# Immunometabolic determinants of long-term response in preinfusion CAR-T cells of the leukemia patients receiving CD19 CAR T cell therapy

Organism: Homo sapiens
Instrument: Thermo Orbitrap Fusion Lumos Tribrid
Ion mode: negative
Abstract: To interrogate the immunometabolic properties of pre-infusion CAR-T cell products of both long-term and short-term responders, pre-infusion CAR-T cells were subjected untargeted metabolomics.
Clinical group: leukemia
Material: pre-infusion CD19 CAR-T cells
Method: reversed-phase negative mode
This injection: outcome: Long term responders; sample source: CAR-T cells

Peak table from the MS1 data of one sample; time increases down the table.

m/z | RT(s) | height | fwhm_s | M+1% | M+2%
409.0129 | 709 | 1.5e5 | 13 | - | -
266.9896 | 709 | 1.5e5 | 11 | - | -
447.0280 | 709 | 1.5e5 | 15 | - | -
238.9817 | 709 | 1.4e5 | 9 | - | -
333.0179 | 709 | 1.4e5 | 15 | - | -
394.9791 | 709 | 1.4e5 | 12 | - | -
484.9888 | 709 | 1.3e5 | 14 | - | -
356.9813 | 709 | 1.2e5 | 15 | - | -
393.0187 | 709 | 1.2e5 | 18 | - | -
198.9843 | 709 | 1.0e5 | 11 | - | -
397.0305 | 709 | 9.9e4 | 15 | - | -
473.0065 | 709 | 3.1e5 | 13 | - | -
274.9960 | 709 | 3.0e5 | 15 | - | -
417.0007 | 709 | 2.9e5 | 15 | - | -
209.0036 | 709 | 2.6e5 | 16 | - | -
338.9901 | 709 | 2.3e5 | 14 | - | -
401.8993 | 709 | 2.1e5 | 9 | - | -
553.0143 | 709 | 2.0e5 | 13 | - | -
118.9928 | 709 | 2.0e5 | 11 | - | -
550.9981 | 709 | 2.0e5 | 12 | - | -
549.0015 | 709 | 1.9e5 | 11 | - | -
242.9871 | 709 | 1.9e5 | 12 | - | -
312.9921 | 709 | 1.8e5 | 13 | - | -
368.9816 | 709 | 1.8e5 | 11 | - | -
479.0167 | 709 | 1.7e5 | 13 | - | -
392.9833 | 709 | 1.7e5 | 13 | - | -
346.9785 | 709 | 1.6e5 | 8 | - | -
302.9888 | 709 | 1.6e5 | 17 | - | -
557.0075 | 709 | 1.5e5 | 10 | - | -
518.9916 | 709 | 1.5e5 | 13 | - | -
281.0041 | 709 | 1.4e5 | 18 | - | -
441.0195 | 709 | 1.4e5 | 12 | - | -
280.9856 | 709 | 1.4e5 | 17 | - | -
462.9859 | 709 | 1.3e5 | 15 | - | -
579.0305 | 709 | 1.3e5 | 13 | - | -
347.0143 | 709 | 1.2e5 | 15 | - | -
574.9982 | 709 | 1.2e5 | 10 | - | -
419.0337 | 709 | 1.1e5 | 16 | - | -
567.0306 | 709 | 1.0e5 | 3 | - | -
380.9817 | 709 | 9.3e4 | 12 | - | -
386.9910 | 710 | 3.1e5 | 13 | - | -
505.0128 | 710 | 3.0e5 | 11 | - | -
408.9939 | 710 | 3.0e5 | 14 | - | -
316.9873 | 710 | 2.7e5 | 14 | - | -
162.9991 | 710 | 2.7e5 | 11 | - | -
458.9914 | 710 | 2.6e5 | 12 | - | -
142.9929 | 710 | 2.5e5 | 12 | - | -
354.9847 | 710 | 2.5e5 | 11 | - | -
465.0189 | 710 | 2.4e5 | 15 | - | -
456.9945 | 710 | 2.3e5 | 13 | - | -
490.9978 | 710 | 2.2e5 | 12 | - | -
480.9943 | 710 | 2.1e5 | 14 | - | -
514.9977 | 710 | 2.1e5 | 9 | - | -
437.0244 | 710 | 2.0e5 | 14 | - | -
526.9982 | 710 | 1.9e5 | 11 | - | -
454.9976 | 710 | 1.8e5 | 12 | - | -
509.0076 | 710 | 1.8e5 | 12 | - | -
537.0198 | 710 | 1.8e5 | 13 | - | -
450.9856 | 710 | 1.7e5 | 12 | - | -
321.0180 | 710 | 1.7e5 | 18 | - | -
446.9917 | 710 | 1.7e5 | 12 | - | -
322.9787 | 710 | 1.7e5 | 13 | - | -
404.9821 | 710 | 1.7e5 | 12 | - | -
388.9882 | 710 | 1.7e5 | 13 | - | -
547.0230 | 710 | 1.6e5 | 13 | - | -
502.9978 | 710 | 1.6e5 | 13 | - | -
587.0166 | 710 | 1.6e5 | 15 | - | -
506.9916 | 710 | 1.6e5 | 13 | - | -
196.9863 | 710 | 1.6e5 | 11 | - | -
476.9831 | 710 | 1.3e5 | 11 | - | -
445.0322 | 710 | 1.2e5 | 15 | - | -
534.9852 | 710 | 1.2e5 | 13 | - | -
370.9795 | 710 | 1.1e5 | 9 | - | -
521.0264 | 710 | 1.1e5 | 4 | - | -
459.0284 | 710 | 1.0e5 | 9 | - | -
451.0401 | 710 | 1.0e5 | 12 | - | -
473.0260 | 710 | 1.0e5 | 15 | - | -
808.3384 | 710 | 9.9e4 | 4 | - | -
185.0034 | 710 | 9.9e4 | 13 | - | -
440.9828 | 710 | 9.5e4 | 5 | - | -
487.0217 | 710 | 2.3e5 | 16 | - | -
435.0092 | 710 | 2.0e5 | 16 | - | -
478.9977 | 710 | 2.0e5 | 12 | - | -
559.0048 | 710 | 1.7e5 | 11 | - | -
333.1356 | 710 | 1.4e5 | 2 | - | -
561.0013 | 710 | 1.3e5 | 13 | - | -
530.9915 | 710 | 1.3e5 | 13 | - | -
262.9786 | 710 | 1.3e5 | 8 | - | -
418.9803 | 710 | 1.2e5 | 13 | - | -
511.0042 | 711 | 2.1e5 | 12 | - | -
168.9899 | 711 | 2.1e5 | 10 | - | -
370.9964 | 711 | 2.0e5 | 14 | - | -
424.9885 | 711 | 1.9e5 | 13 | - | -
525.0016 | 711 | 1.6e5 | 11 | - | -
460.9888 | 711 | 1.4e5 | 13 | - | -
290.9890 | 711 | 1.4e5 | 16 | - | -
413.0251 | 711 | 1.1e5 | 20 | - | -
466.9979 | 711 | 2.8e5 | 12 | - | -
230.9871 | 711 | 2.5e5 | 11 | - | -
204.9882 | 711 | 2.3e5 | 12 | - | -
516.9951 | 711 | 2.0e5 | 11 | - | -
513.0005 | 711 | 1.9e5 | 11 | - | -
372.9937 | 711 | 1.8e5 | 13 | - | -
493.0138 | 711 | 1.8e5 | 13 | - | -
663.0117 | 711 | 1.6e5 | 7 | - | -
591.0122 | 711 | 1.6e5 | 11 | - | -
542.9915 | 711 | 1.4e5 | 14 | - | -
303.0082 | 711 | 1.4e5 | 16 | - | -
593.0075 | 711 | 1.2e5 | 12 | - | -
245.0036 | 711 | 1.2e5 | 8 | - | -
501.0202 | 711 | 1.2e5 | 13 | - | -
599.0183 | 711 | 1.2e5 | 6 | - | -
809.0279 | 711 | 1.0e5 | 7 | - | -
451.0033 | 712 | 3.3e5 | 14 | - | -
455.0156 | 712 | 3.0e5 | 13 | - | -
436.9882 | 712 | 2.5e5 | 11 | - | -
447.1355 | 712 | 2.5e5 | 4 | - | -
434.9917 | 712 | 2.2e5 | 12 | - | -
426.9851 | 712 | 2.0e5 | 11 | - | -
444.9949 | 712 | 2.0e5 | 12 | - | -
424.1782 | 712 | 2.0e5 | 4 | - | -
583.0039 | 712 | 2.0e5 | 12 | - | -
545.0073 | 712 | 1.9e5 | 13 | - | -
613.0144 | 712 | 1.8e5 | 11 | - | -
515.0167 | 712 | 1.8e5 | 14 | - | -
541.0142 | 712 | 1.7e5 | 13 | - | -
295.0012 | 712 | 1.7e5 | 13 | - | -
555.0097 | 712 | 1.7e5 | 11 | - | -
561.0201 | 712 | 1.6e5 | 13 | - | -
581.0084 | 712 | 1.6e5 | 12 | - | -
340.9865 | 712 | 1.5e5 | 13 | - | -
537.0007 | 712 | 1.5e5 | 13 | - | -
428.9821 | 712 | 1.5e5 | 13 | - | -
286.9768 | 712 | 1.5e5 | 14 | - | -
641.0097 | 712 | 1.5e5 | 7 | - | -
629.0273 | 712 | 1.4e5 | 7 | - | -
573.0008 | 712 | 1.4e5 | 15 | - | -
551.0363 | 712 | 1.3e5 | 15 | - | -
532.9876 | 712 | 1.3e5 | 6 | - | -
478.9794 | 712 | 1.2e5 | 7 | - | -
472.9883 | 712 | 1.2e5 | 13 | - | -
466.9797 | 712 | 1.1e5 | 8 | - | -
454.9796 | 712 | 1.0e5 | 12 | - | -
695.0166 | 712 | 1.0e5 | 6 | - | -
543.0305 | 712 | 9.5e4 | 8 | - | -
430.9810 | 712 | 9.3e4 | 4 | - | -
488.9828 | 712 | 9.1e4 | 7 | - | -
201.0717 | 713 | 2.9e5 | 11 | - | -
445.0129 | 713 | 1.9e5 | 14 | - | -
470.9917 | 713 | 1.9e5 | 12 | - | -
538.9983 | 713 | 1.7e5 | 11 | - | -
254.9873 | 713 | 1.6e5 | 13 | - | -
517.0131 | 713 | 1.6e5 | 11 | - | -
508.9885 | 713 | 1.4e5 | 12 | - | -
267.0071 | 713 | 1.3e5 | 6 | - | -
527.0168 | 713 | 1.3e5 | 12 | - | -
212.9110 | 713 | 1.3e5 | 6 | - | -
416.9823 | 713 | 1.3e5 | 13 | - | -
442.9798 | 713 | 1.1e5 | 11 | - | -
452.9825 | 713 | 1.1e5 | 13 | - | -
510.9854 | 713 | 1.1e5 | 5 | - | -
571.0243 | 713 | 1.1e5 | 8 | - | -
369.0166 | 713 | 1.0e5 | 16 | - | -
555.0306 | 713 | 1.0e5 | 15 | - | -
483.0284 | 713 | 1.0e5 | 12 | - | -
536.9823 | 713 | 1.0e5 | 5 | - | -
279.0074 | 713 | 8.9e4 | 3 | - | -
360.9772 | 713 | 8.7e4 | 10 | - | -
443.0162 | 713 | 1.8e5 | 15 | - | -
202.1248 | 713 | 1.5e5 | 7 | - | -
535.0237 | 713 | 1.4e5 | 13 | - | -
449.0243 | 713 | 1.3e5 | 12 | - | -
258.9815 | 713 | 1.3e5 | 6 | - | -
677.0296 | 713 | 1.2e5 | 10 | - | -
605.0288 | 713 | 1.2e5 | 4 | - | -
252.9912 | 713 | 1.2e5 | 7 | - | -
444.9760 | 713 | 7.9e4 | 4 | - | -
532.9265 | 714 | 3.1e5 | 4 | - | -
312.1725 | 714 | 1.9e5 | 11 | - | -
547.0045 | 714 | 1.8e5 | 13 | - | -
411.0099 | 714 | 1.8e5 | 15 | - | -
201.9079 | 714 | 1.7e5 | 8 | - | -
545.0267 | 714 | 1.5e5 | 14 | - | -
418.9166 | 714 | 1.5e5 | 4 | - | -
623.0188 | 714 | 1.4e5 | 12 | - | -
601.0334 | 714 | 1.4e5 | 7 | - | -
615.0110 | 714 | 1.4e5 | 8 | - | -
121.9442 | 714 | 1.4e5 | 5 | - | -
188.9980 | 714 | 1.2e5 | 10 | - | -
567.0307 | 714 | 1.1e5 | 5 | - | -
627.0308 | 714 | 1.0e5 | 7 | - | -
461.0257 | 714 | 1.0e5 | 18 | - | -
505.0324 | 714 | 1.0e5 | 15 | - | -
557.0266 | 714 | 8.6e4 | 8 | - | -
112.9891 | 714 | 7.5e4 | 6 | - | -
382.1313 | 715 | 3.0e5 | 3 | - | -
531.0106 | 715 | 1.9e5 | 14 | - | -
178.2922 | 715 | 1.8e5 | 10 | - | -
323.9098 | 715 | 1.8e5 | 3 | - | -
495.0100 | 715 | 1.8e5 | 13 | - | -
497.1679 | 715 | 1.7e5 | 4 | - | -
391.8974 | 715 | 1.2e5 | 3 | - | -
270.9815 | 715 | 9.9e4 | 5 | - | -
401.9259 | 715 | 3.1e5 | 4 | - | -
469.9134 | 715 | 2.9e5 | 6 | - | -
265.9510 | 715 | 2.6e5 | 3 | - | -
537.9013 | 715 | 2.3e5 | 4 | - | -
350.9287 | 715 | 1.8e5 | 4 | - | -
407.1880 | 715 | 1.5e5 | 5 | - | -
766.5421 | 715 | 8.6e4 | 3 | - | -
238.9318 | 716 | 2.4e5 | 4 | - | -
306.9195 | 716 | 2.3e5 | 5 | - | -
605.8884 | 716 | 1.5e5 | 3 | - | -
748.5298 | 716 | 9.4e4 | 2 | - | -
870.5496 | 716 | 8.7e4 | 3 | - | -
510.8818 | 717 | 1.8e5 | 4 | - | -
656.8861 | 717 | 1.7e5 | 3 | - | -
442.8946 | 717 | 1.6e5 | 3 | - | -
374.9069 | 717 | 1.6e5 | 5 | - | -
102.9570 | 717 | 1.1e5 | 6 | - | -
536.8848 | 717 | 1.0e5 | 2 | - | -
578.8692 | 717 | 1.0e5 | 4 | - | -
604.8731 | 717 | 9.9e4 | 2 | - | -
468.8966 | 717 | 9.0e4 | 3 | - | -
724.8742 | 717 | 6.8e4 | 3 | - | -
594.4124 | 717 | 1.0e5 | 6 | - | -
286.9956 | 717 | 8.4e4 | 5 | - | -
118.9270 | 717 | 7.9e4 | 8 | - | -
279.0068 | 717 | 6.3e4 | 5 | - | -
113.9264 | 717 | 6.0e4 | 8 | - | -
101.9339 | 718 | 1.1e5 | 8 | - | -
210.9995 | 718 | 8.5e4 | 6 | - | -
400.9097 | 718 | 7.8e4 | 3 | - | -
229.0095 | 718 | 7.8e4 | 5 | - | -
184.9166 | 718 | 6.3e4 | 4 | - | -
128.9287 | 718 | 5.7e4 | 7 | - | -
435.8942 | 718 | 4.5e4 | 4 | - | -
183.9919 | 718 | 9.8e4 | 6 | - | -
299.0134 | 718 | 6.5e4 | 6 | - | -
171.0079 | 718 | 5.7e4 | 6 | - | -
257.9389 | 718 | 5.6e4 | 5 | - | -
166.9937 | 718 | 5.3e4 | 4 | - | -
118.9243 | 719 | 1.0e5 | 5 | - | -
367.9068 | 719 | 9.8e4 | 5 | - | -
299.9194 | 720 | 1.3e5 | 3 | - | -
202.0550 | 721 | 3.1e5 | 6 | - | -
226.9660 | 722 | 3.0e5 | 3 | - | -
396.8914 | 722 | 2.4e5 | 4 | - | -
328.9041 | 722 | 2.3e5 | 4 | - | -
294.9535 | 722 | 1.2e5 | 3 | - | -
362.9414 | 722 | 1.1e5 | 2 | - | -
398.8869 | 722 | 1.0e5 | 5 | - | -
330.8994 | 722 | 8.1e4 | 3 | - | -
175.9686 | 722 | 4.3e4 | 2 | - | -
260.9164 | 722 | 1.9e5 | 5 | - | -
310.9313 | 722 | 1.8e5 | 4 | - | -
378.9187 | 722 | 1.6e5 | 3 | - | -
500.2788 | 722 | 1.3e5 | 5 | - | -
262.9119 | 722 | 6.6e4 | 5 | - | -
147.9471 | 722 | 6.3e4 | 5 | - | -
374.8970 | 722 | 5.4e4 | 3 | - | -
526.8494 | 722 | 5.3e4 | 3 | - | -
476.8340 | 722 | 5.1e4 | 3 | - | -
130.9838 | 723 | 3.0e5 | 4 | - | -
148.9190 | 723 | 2.8e5 | 5 | - | -
342.8553 | 723 | 2.6e5 | 3 | - | -
102.9336 | 723 | 1.9e5 | 5 | - | -
119.9077 | 723 | 1.8e5 | 8 | - | -
163.8977 | 723 | 1.8e5 | 9 | - | -
308.9058 | 723 | 1.6e5 | 3 | - | -
458.8623 | 723 | 1.5e5 | 4 | - | -
191.9467 | 723 | 1.4e5 | 5 | - | -
272.9592 | 723 | 1.1e5 | 3 | - | -
392.8701 | 723 | 1.1e5 | 3 | - | -
104.9291 | 723 | 9.9e4 | 4 | - | -
436.8675 | 723 | 9.7e4 | 3 | - | -
356.9243 | 723 | 9.2e4 | 3 | - | -
193.9268 | 723 | 7.7e4 | 5 | - | -
101.9415 | 723 | 7.6e4 | 5 | - | -
460.8575 | 723 | 7.2e4 | 2 | - | -
130.9367 | 723 | 7.0e4 | 5 | - | -
540.8003 | 723 | 6.7e4 | 3 | - | -
165.8946 | 723 | 6.3e4 | 10 | - | -
148.9392 | 723 | 6.3e4 | 4 | - | -
424.9117 | 723 | 6.2e4 | 2 | - | -
408.8471 | 723 | 5.4e4 | 4 | - | -
121.9048 | 723 | 5.3e4 | 9 | - | -
209.9182 | 723 | 4.5e4 | 4 | - | -
410.8426 | 723 | 4.3e4 | 3 | - | -
132.9813 | 723 | 4.3e4 | 2 | - | -
340.8597 | 723 | 3.3e5 | 3 | - | -
202.0993 | 723 | 3.0e5 | 2 | - | -
390.8743 | 723 | 2.9e5 | 3 | - | -
830.5916 | 723 | 2.8e5 | 6 | 42 | 21
828.5761 | 723 | 2.7e5 | 6 | 49 | -
452.8453 | 723 | 2.4e5 | 3 | - | -
372.9018 | 723 | 2.4e5 | 3 | - | -
178.9493 | 723 | 1.9e5 | 3 | - | -
434.8722 | 723 | 1.9e5 | 2 | - | -
440.8894 | 723 | 1.8e5 | 3 | - | -
164.9276 | 723 | 1.7e5 | 6 | - | -
520.8325 | 723 | 1.5e5 | 3 | - | -
118.9664 | 723 | 1.5e5 | 3 | - | -
362.8757 | 723 | 1.3e5 | 7 | - | -
320.8867 | 723 | 1.1e5 | 4 | - | -
202.1331 | 723 | 1.1e5 | 3 | - | -
470.8175 | 723 | 1.1e5 | 3 | - | -
454.8407 | 723 | 1.0e5 | 2 | - | -
588.8202 | 723 | 9.9e4 | 2 | - | -
502.8600 | 723 | 9.7e4 | 2 | - | -
472.8133 | 723 | 9.1e4 | 2 | - | -
344.8515 | 723 | 9.1e4 | 3 | - | -
538.8049 | 723 | 8.5e4 | 3 | - | -
246.8865 | 723 | 8.1e4 | 3 | - | -
747.5663 | 723 | 7.8e4 | 5 | - | -
319.8898 | 723 | 7.0e4 | 3 | - | -
427.1112 | 723 | 7.0e4 | 3 | - | -
768.5552 | 723 | 6.8e4 | 6 | - | -
166.9245 | 723 | 6.8e4 | 6 | - | -
852.5763 | 723 | 6.6e4 | 3 | 52 | -
570.8469 | 723 | 6.4e4 | 2 | - | -
202.1224 | 723 | 6.4e4 | 3 | - | -
312.8585 | 723 | 6.4e4 | 3 | - | -
136.8947 | 723 | 6.2e4 | 7 | - | -
722.5137 | 723 | 6.2e4 | 5 | - | -
745.5535 | 723 | 5.8e4 | 6 | - | -
850.5612 | 723 | 5.7e4 | 5 | - | -
590.8162 | 723 | 5.4e4 | 2 | - | -
744.5535 | 723 | 5.2e4 | 4 | - | -
150.9166 | 723 | 5.1e4 | 5 | - | -
149.9369 | 723 | 4.4e4 | 5 | - | -
112.9994 | 724 | 1.5e5 | 24 | - | -
742.5403 | 724 | 1.1e5 | 6 | 45 | -
189.9320 | 724 | 1.0e5 | 5 | - | -
177.9035 | 724 | 9.4e4 | 6 | - | -
338.8595 | 724 | 7.4e4 | 3 | - | -
145.9419 | 724 | 7.3e4 | 6 | - | -
361.8902 | 724 | 6.7e4 | 3 | - | -
854.5910 | 724 | 4.9e4 | 5 | - | -
388.8750 | 724 | 4.3e4 | 3 | - | -
170.8712 | 724 | 4.3e4 | 10 | - | -
826.5615 | 725 | 1.9e5 | 6 | 50 | -
885.5506 | 725 | 1.7e5 | 6 | 47 | -
187.9421 | 725 | 1.5e5 | 13 | - | -
568.3625 | 725 | 8.2e4 | 7 | 38 | -
180.9737 | 725 | 3.2e5 | 10 | - | -
230.9561 | 725 | 1.2e5 | 6 | - | -
154.9744 | 725 | 1.1e5 | 9 | - | -
170.8334 | 725 | 6.2e4 | 6 | - | -
126.8811 | 725 | 5.2e4 | 6 | - | -
299.1490 | 725 | 5.2e4 | 12 | - | -
256.9553 | 726 | 1.2e5 | 8 | - | -
178.2915 | 726 | 1.2e5 | 3 | - | -
309.1743 | 726 | 5.4e4 | 12 | - | -
195.0451 | 726 | 5.3e4 | 20 | - | -
118.9270 | 726 | 4.8e4 | 12 | - | -
206.9720 | 727 | 2.2e5 | 16 | - | -
204.9558 | 727 | 4.4e4 | 8 | - | -
132.8680 | 728 | 1.2e5 | 6 | - | -
134.8655 | 728 | 8.7e4 | 12 | - | -
128.0355 | 728 | 1.1e5 | 14 | 9 | -
221.1311 | 728 | 5.1e4 | 16 | - | -
169.8343 | 728 | 4.5e4 | 11 | - | -
167.8369 | 728 | 4.5e4 | 12 | - | -
202.0745 | 729 | 4.2e4 | 17 | - | -
202.4755 | 730 | 8.4e4 | 5 | - | -
117.0194 | 730 | 8.2e4 | 52 | - | -
233.1547 | 732 | 6.6e4 | 177 | - | -
197.9641 | 733 | 5.0e4 | 15 | - | -
178.9780 | 735 | 8.6e4 | 73 | - | -
202.0516 | 738 | 5.4e4 | 9 | - | -
128.0354 | 738 | 1.1e5 | 5 | - | -
125.8733 | 740 | 1.4e5 | 7 | - | -
111.0201 | 740 | 7.6e4 | 18 | - | -
243.8994 | 740 | 1.5e5 | 4 | - | -
265.8510 | 740 | 7.0e4 | 18 | - | -
245.8949 | 740 | 6.1e4 | 4 | - | -
267.8480 | 740 | 4.9e4 | 19 | - | -
221.8425 | 741 | 1.0e5 | 24 | - | -
219.8456 | 742 | 1.7e5 | 24 | - | -
119.9471 | 742 | 6.0e4 | 14 | - | -
217.8655 | 742 | 2.2e5 | 77 | - | -
127.8704 | 742 | 1.7e5 | 4 | - | -
259.8163 | 742 | 1.2e5 | 11 | 7 | -
215.8685 | 743 | 3.3e5 | 74 | - | -
125.8735 | 743 | 2.8e5 | 7 | - | -
179.8412 | 743 | 2.7e5 | 5 | - | -
193.8163 | 743 | 2.4e5 | 5 | - | -
181.8381 | 743 | 2.2e5 | 5 | - | -
164.8365 | 743 | 1.4e5 | 5 | - | -
163.8473 | 743 | 1.2e5 | 6 | - | -
119.9473 | 743 | 1.0e5 | 3 | - | -
183.8350 | 743 | 7.0e4 | 5 | - | -
441.6822 | 743 | 4.9e4 | 3 | - | -
157.8634 | 744 | 2.2e5 | 7 | - | -
127.8705 | 744 | 1.8e5 | 7 | - | -
201.8040 | 744 | 1.5e5 | 5 | - | -
159.8605 | 744 | 1.3e5 | 7 | - | -
161.8503 | 744 | 1.2e5 | 6 | - | -
201.8071 | 744 | 1.2e5 | 4 | - | -
